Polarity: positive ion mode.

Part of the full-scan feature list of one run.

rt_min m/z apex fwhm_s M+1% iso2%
16.62 496.492 1.9e1 4 - -
16.62 396.334 1.1e1 4 - -
16.63 554.564 4.3e1 7 - -
16.63 616.590 4.2e1 14 - -
16.63 628.579 3.1e1 10 - -
16.63 575.526 3.0e1 5 - -
16.63 629.586 2.8e1 11 - -
16.63 690.686 2.8e1 8 - -
16.63 597.632 2.4e1 3 - -
16.63 103.962 2.4e1 10 - -
16.63 645.613 2.2e1 5 - -
16.63 454.389 1.8e1 6 - -
16.63 720.755 1.5e1 5 - -
16.64 574.534 3.2e1 12 - -
16.64 633.625 3.0e1 5 - -
16.64 643.584 2.6e1 5 - -
16.64 217.111 2.4e1 6 - -
16.64 705.537 2.1e1 3 - -
16.64 584.622 1.8e1 8 - -
16.64 147.936 1.1e1 10 - -
16.64 484.493 9.7e0 3 - -
16.65 635.642 2.4e1 5 - -
16.65 528.430 1.7e1 3 - -
16.65 466.435 1.3e1 4 - -
16.65 444.356 1.2e1 5 - -
16.66 607.591 3.3e1 6 - -
16.66 522.501 2.9e1 4 - -
16.66 430.259 2.4e1 5 - -
16.66 682.635 1.8e1 4 - -
16.66 691.693 1.7e1 3 - -
16.66 397.337 1.7e1 5 - -
16.67 526.537 3.4e1 4 - -
16.67 630.596 3.2e1 8 - -
16.67 559.511 1.7e1 6 - -
16.67 113.135 1.5e1 3 - -
16.67 528.566 1.1e1 7 - -
16.67 745.602 8.8e0 4 - -
16.68 615.557 2.9e1 5 - -
16.68 570.602 2.2e1 4 - -
16.68 627.557 2.0e1 5 - -
16.68 520.279 1.6e1 4 - -
16.68 501.426 1.1e1 5 - -
16.68 650.662 4.1e1 6 - -
16.68 540.556 3.5e1 8 - -
16.68 401.291 3.2e1 9 - -
16.68 623.630 3.0e1 7 - -
16.68 666.697 2.8e1 5 - -
16.68 597.614 2.2e1 4 - -
16.68 610.185 2.2e1 4 - -
16.68 422.324 2.1e1 4 - -
16.68 598.636 1.6e1 7 - -
16.68 339.356 1.5e1 3 - -
16.68 764.555 1.4e1 2 - -
16.68 518.475 1.4e1 6 - -
16.68 327.259 1.4e1 4 - -
16.68 717.720 1.3e1 6 - -
16.69 562.538 3.7e1 7 - -
16.69 551.539 2.9e1 6 - -
16.69 664.668 2.7e1 4 - -
16.69 549.523 2.6e1 6 - -
16.69 508.485 2.3e1 3 - -
16.69 546.506 1.9e1 6 - -
16.69 498.506 1.7e1 4 - -
16.69 170.101 1.4e1 3 - -
16.69 744.728 1.4e1 4 - -
16.70 550.538 4.8e1 10 - -
16.70 553.556 2.7e1 7 - -
16.70 570.487 2.5e1 4 - -
16.70 103.957 1.8e1 10 - -
16.70 639.662 1.8e1 6 - -
16.70 703.714 1.5e1 4 - -
16.70 335.286 1.3e1 9 - -
16.70 708.649 1.2e1 6 - -
16.71 146.985 4.2e1 19 - -
16.71 644.616 4.2e1 4 - -
16.71 621.616 3.4e1 6 - -
16.71 593.589 3.4e1 4 - -
16.71 588.555 3.3e1 9 - -
16.71 512.523 2.6e1 9 - -
16.71 668.626 2.4e1 4 - -
16.71 250.183 1.9e1 4 - -
16.71 523.510 1.7e1 8 - -
16.71 751.539 1.6e1 4 - -
16.71 500.524 1.3e1 5 - -
16.72 582.594 4.3e1 8 - -
16.72 702.690 2.5e1 3 - -
16.72 575.527 2.3e1 4 - -
16.72 440.365 2.2e1 3 - -
16.72 651.673 2.2e1 5 - -
16.72 366.331 1.1e1 3 - -
16.73 664.675 4.4e1 6 - -
16.73 538.535 4.2e1 9 - -
16.73 646.633 4.1e1 6 - -
16.73 112.088 2.2e1 8 - -
16.73 533.377 2.0e1 4 - -
16.73 129.990 1.8e1 13 - -
16.73 564.552 4.6e1 13 - -
16.73 686.667 3.5e1 12 - -
16.73 649.655 3.1e1 2 - -
16.73 111.019 2.8e1 11 - -
16.73 553.548 2.5e1 7 - -
16.73 555.583 1.8e1 4 - -
16.73 543.462 1.7e1 9 - -
16.73 685.443 1.4e1 6 - -
16.74 548.527 3.7e1 3 - -
16.74 579.568 3.5e1 5 - -
16.74 631.590 3.4e1 12 - -
16.74 559.504 2.1e1 6 - -
16.74 694.485 1.1e1 3 - -
16.75 577.547 3.4e1 13 - -
16.75 520.489 2.3e1 22 - -
16.75 136.025 1.4e1 11 - -
16.76 548.518 3.4e1 3 - -
16.76 545.489 2.3e1 5 - -
16.76 273.173 2.0e1 4 - -
16.77 401.298 3.7e1 4 - -
16.77 534.514 2.0e1 4 - -
16.77 532.481 1.9e1 7 - -
16.77 136.030 1.1e1 5 - -
16.78 603.564 4.1e1 16 - -
16.78 581.582 3.9e1 18 - -
16.78 690.696 3.9e1 8 - -
16.78 676.674 3.8e1 7 - -
16.78 659.625 3.1e1 5 - -
16.78 656.606 2.9e1 4 - -
16.78 510.514 2.4e1 4 - -
16.78 542.570 2.0e1 4 - -
16.79 643.603 2.8e1 3 - -
16.79 217.113 2.4e1 4 - -
16.79 657.621 2.1e1 6 - -
16.79 525.527 2.1e1 8 - -
16.79 511.498 2.0e1 5 - -
16.79 496.490 1.7e1 7 - -
16.79 610.625 4.8e1 7 - -
16.79 616.585 3.9e1 3 - -
16.79 445.332 3.0e1 7 - -
16.79 561.507 2.6e1 5 - -
16.79 672.639 2.3e1 5 - -
16.79 677.501 1.6e1 5 - -
16.79 494.479 1.6e1 7 - -
16.79 598.649 1.5e1 3 - -
16.80 652.681 3.7e1 3 - -
16.80 617.581 3.4e1 10 - -
16.81 536.513 3.7e1 5 - -
16.81 704.726 3.4e1 6 - -
16.81 570.475 2.2e1 4 - -
16.81 597.610 2.2e1 3 - -
16.81 561.104 1.5e1 4 - -
16.81 490.432 8.5e0 4 - -
16.82 580.198 4.1e1 3 - -
16.82 534.504 3.2e1 17 - -
16.82 598.541 2.4e1 3 - -
16.82 102.094 1.9e1 8 - -
16.83 551.550 2.8e1 4 - -
16.83 652.569 1.5e1 3 - -
16.83 658.524 1.5e1 4 - -
16.84 357.266 4.2e1 5 - -
16.84 566.194 4.1e1 5 - -
16.84 589.553 3.2e1 12 - -
16.84 503.117 3.1e1 5 - -
16.84 560.524 3.1e1 4 - -
16.84 443.342 2.3e1 7 - -
16.84 393.301 4.4e1 9 - -
16.84 621.618 4.3e1 5 - -
16.84 102.130 2.7e1 41 - -
16.84 522.508 2.6e1 8 - -
16.84 523.495 2.4e1 8 - -
16.84 567.208 1.8e1 5 - -
16.84 625.550 1.7e1 4 - -
16.84 484.482 1.7e1 7 - -
16.85 406.329 4.5e1 6 - -
16.85 674.652 4.2e1 7 - -
16.85 602.571 3.9e1 5 - -
16.85 690.683 3.2e1 4 - -
16.85 678.705 2.9e1 5 - -
16.85 385.294 2.9e1 11 - -
16.85 599.525 2.8e1 6 - -
16.85 668.625 2.3e1 9 - -
16.85 645.620 2.3e1 5 - -
16.85 515.424 1.9e1 5 - -
16.86 579.563 4.5e1 5 - -
16.86 635.626 3.7e1 5 - -
16.86 313.239 2.9e1 7 - -
16.86 520.489 2.3e1 22 - -
16.86 484.389 2.3e1 5 - -
16.86 702.696 2.3e1 4 - -
16.87 662.648 4.5e1 5 - -
16.87 554.569 4.4e1 12 - -
16.87 624.650 3.9e1 7 - -
16.87 633.619 3.0e1 7 - -
16.87 429.318 2.9e1 5 - -
16.87 672.646 2.5e1 5 - -
16.87 498.506 1.7e1 3 - -
16.87 764.542 1.6e1 8 - -
16.87 481.451 1.0e1 6 - -
16.88 660.649 4.6e1 16 - -
16.88 595.597 4.2e1 11 - -
16.88 647.636 3.2e1 9 - -
16.88 548.524 3.0e1 3 - -
16.88 549.511 2.7e1 4 - -
16.88 533.490 2.2e1 5 - -
16.88 273.175 2.2e1 6 - -
16.88 569.589 2.2e1 6 - -
16.88 743.631 1.3e1 2 - -
16.89 658.605 4.8e1 3 - -
16.89 631.590 3.9e1 9 - -
16.89 581.588 3.8e1 4 - -
16.89 615.556 3.3e1 6 - -
16.89 641.576 2.9e1 6 - -
16.89 399.313 2.6e1 14 - -
16.89 124.091 1.6e1 14 - -
16.89 147.933 1.0e1 4 - -
16.90 553.554 3.4e1 7 - -
16.90 146.989 3.0e1 6 - -
16.90 694.681 2.6e1 6 - -
16.90 508.489 2.4e1 12 - -
16.90 506.482 1.5e1 3 - -
16.90 129.993 1.5e1 6 - -
16.90 568.582 4.4e1 3 - -
16.90 638.662 3.8e1 7 - -
16.90 616.581 3.8e1 7 - -
16.90 619.595 3.7e1 4 - -
16.90 649.645 3.0e1 4 - -
16.90 494.476 2.3e1 4 - -
16.90 103.961 1.9e1 4 - -
16.90 557.476 1.9e1 7 - -
16.90 724.668 1.7e1 5 - -
16.90 468.395 1.7e1 4 - -
16.90 585.506 1.6e1 3 - -
16.90 531.473 1.5e1 3 - -
16.90 715.206 1.0e1 4 - -
16.91 550.536 4.1e1 7 - -
16.91 588.550 3.8e1 8 - -
16.91 573.421 1.6e1 3 - -
16.91 575.404 1.3e1 6 - -
16.92 582.594 4.5e1 4 - -
16.92 664.671 4.2e1 9 - -
16.92 357.270 3.4e1 9 - -
16.92 561.515 3.0e1 5 - -
16.92 546.506 2.9e1 12 - -
16.92 587.521 2.2e1 3 - -
16.92 545.481 2.1e1 7 - -
16.92 708.497 1.7e1 6 - -
16.93 617.589 3.6e1 6 - -
16.93 341.274 1.9e1 3 - -
16.93 528.428 1.8e1 4 - -
16.94 599.518 2.9e1 3 - -
16.94 535.495 2.5e1 5 - -
16.94 265.969 1.3e1 2 - -
16.94 482.488 1.0e1 4 - -
16.95 414.284 2.9e1 5 - -
16.95 401.295 2.8e1 4 - -
16.95 692.703 2.5e1 7 - -
16.95 480.447 1.9e1 5 - -
16.95 554.575 4.1e1 2 - -
16.95 526.535 3.3e1 10 - -
16.95 699.635 2.0e1 3 - -
16.96 589.539 4.2e1 2 - -
16.96 624.648 3.9e1 3 - -
16.96 524.522 3.9e1 6 - -
16.96 633.607 3.7e1 4 - -
16.96 631.602 3.7e1 5 - -
16.96 597.629 2.7e1 5 - -
16.96 583.592 2.6e1 4 - -
16.96 629.576 2.5e1 6 - -
16.96 684.645 2.0e1 3 - -
16.96 452.407 1.6e1 5 - -
16.96 335.287 1.5e1 5 - -
16.96 512.410 1.4e1 4 - -
16.97 538.538 4.6e1 10 - -
16.97 596.602 3.7e1 5 - -
16.97 574.543 3.2e1 3 - -
16.97 313.235 2.9e1 5 - -
16.97 623.637 2.2e1 5 - -
16.97 273.171 1.9e1 5 - -
16.98 579.560 3.1e1 4 - -
16.98 629.586 2.1e1 5 - -
16.98 712.652 1.9e1 4 - -
16.99 493.454 1.8e1 8 - -
17.00 951.568 2.6e1 5 - -
17.00 1066.589 2.3e1 3 - -
17.00 392.306 2.0e1 3 - -
17.00 698.665 3.3e1 7 - -
17.00 374.312 2.7e1 3 - -
17.00 555.470 1.8e1 6 - -
17.01 251.189 4.6e1 4 - -
17.01 697.662 4.2e1 3 - -
17.01 963.591 2.4e1 3 - -
17.01 950.520 2.3e1 5 - -
17.01 513.413 1.8e1 5 - -
17.01 569.457 1.8e1 5 - -
17.01 719.552 1.6e1 5 - -
17.02 146.985 4.2e1 8 - -
17.02 693.698 2.8e1 4 - -
17.02 229.208 2.5e1 4 - -
17.02 539.546 2.3e1 4 - -
17.02 910.511 2.3e1 9 - -
17.02 909.493 1.9e1 3 - -
17.02 620.430 1.2e1 3 - -
17.03 582.602 4.9e1 4 - -
17.03 565.554 4.1e1 10 - -
17.03 273.175 3.1e1 5 - -
17.03 1066.571 2.8e1 5 - -
17.03 1028.574 2.8e1 5 - -
17.03 571.492 2.6e1 7 - -
17.03 668.613 2.2e1 4 - -
17.03 673.643 2.2e1 4 - -
17.04 570.592 2.7e1 3 - -
17.04 512.528 2.5e1 3 - -
17.04 869.457 2.2e1 11 - -
17.04 533.377 2.1e1 5 - -
17.04 523.514 2.0e1 3 - -
17.04 102.089 2.0e1 4 - -
17.04 897.479 1.8e1 5 - -
17.04 1001.514 1.7e1 6 - -
17.04 701.698 1.4e1 5 - -
17.05 609.618 4.6e1 5 - -
17.05 686.648 4.5e1 5 - -
17.05 601.543 4.4e1 5 - -
17.05 1027.587 4.1e1 6 - -
17.05 623.643 3.7e1 2 - -
17.05 889.540 3.3e1 4 - -
17.05 555.588 2.0e1 3 - -
17.06 658.633 4.4e1 16 - -
17.06 595.606 3.8e1 5 - -
17.06 637.659 3.4e1 8 - -
17.06 887.479 2.8e1 7 - -
17.06 509.482 2.6e1 6 - -
17.06 691.675 2.5e1 4 - -
17.06 720.733 2.3e1 4 - -
17.06 112.089 1.7e1 10 - -
17.06 1067.598 9.4e0 5 - -
17.06 591.573 4.6e1 3 - -
17.06 976.562 4.5e1 4 - -
17.06 663.669 3.0e1 11 - -
17.06 537.532 2.9e1 4 - -
17.06 443.331 2.8e1 5 - -
17.06 556.589 2.4e1 8 - -
17.06 1007.558 2.1e1 2 - -
17.06 485.391 1.4e1 11 - -
17.06 516.459 1.4e1 6 - -
17.06 754.713 1.2e1 4 - -
17.07 854.472 4.8e1 6 - -
17.07 647.631 4.2e1 4 - -
17.07 534.508 3.9e1 5 - -
17.07 642.607 3.8e1 9 - -
17.07 313.242 2.8e1 5 - -
17.07 559.502 2.4e1 10 - -
17.07 967.551 2.4e1 5 - -
17.07 995.540 2.0e1 10 - -
17.07 500.537 1.3e1 5 - -
17.08 540.556 4.9e1 8 - -
17.08 565.546 4.4e1 6 - -
17.08 649.654 4.1e1 4 - -
17.08 551.541 3.9e1 6 - -
17.08 522.504 3.9e1 10 - -
17.08 848.501 3.2e1 10 - -
17.08 583.592 2.9e1 3 - -
17.08 927.502 2.2e1 11 - -
17.08 341.273 1.9e1 5 - -
17.08 408.357 1.5e1 5 - -
17.08 170.103 1.3e1 3 - -
17.09 672.643 4.9e1 20 - -
17.09 617.574 4.5e1 7 - -
17.09 631.601 4.0e1 5 - -
17.09 539.536 3.5e1 12 - -
17.09 419.317 3.3e1 5 - -
17.09 393.307 2.4e1 4 - -
17.09 557.482 2.3e1 4 - -
17.09 415.298 2.3e1 5 - -
17.09 612.548 2.2e1 7 - -
17.09 102.094 2.1e1 8 - -
17.10 548.522 4.9e1 27 - -
17.10 692.700 4.8e1 6 - -
17.10 657.612 3.0e1 3 - -
17.10 626.572 2.6e1 7 - -
17.10 492.452 2.4e1 4 - -
17.11 674.659 4.5e1 13 - -
17.11 706.716 3.6e1 13 - -
17.11 399.318 3.5e1 9 - -
17.11 487.370 3.3e1 5 - -
17.11 553.546 3.2e1 5 - -
17.11 547.499 2.9e1 8 - -
17.11 484.399 2.6e1 6 - -
17.11 887.469 2.0e1 4 - -
17.11 124.095 1.3e1 5 - -
17.12 182.194 4.9e1 7 - -
17.12 526.539 4.8e1 7 - -
17.12 928.578 3.5e1 5 - -
17.12 391.288 3.3e1 12 - -
17.12 533.493 2.4e1 7 - -
17.12 528.557 1.6e1 6 - -
17.12 491.422 1.4e1 4 - -
17.12 563.537 4.6e1 12 - -
17.12 357.266 4.6e1 8 - -
17.12 567.568 4.3e1 8 - -
17.12 888.539 3.2e1 4 - -
17.12 103.958 2.3e1 8 - -
17.12 703.565 2.1e1 4 - -
17.12 526.434 1.8e1 4 - -
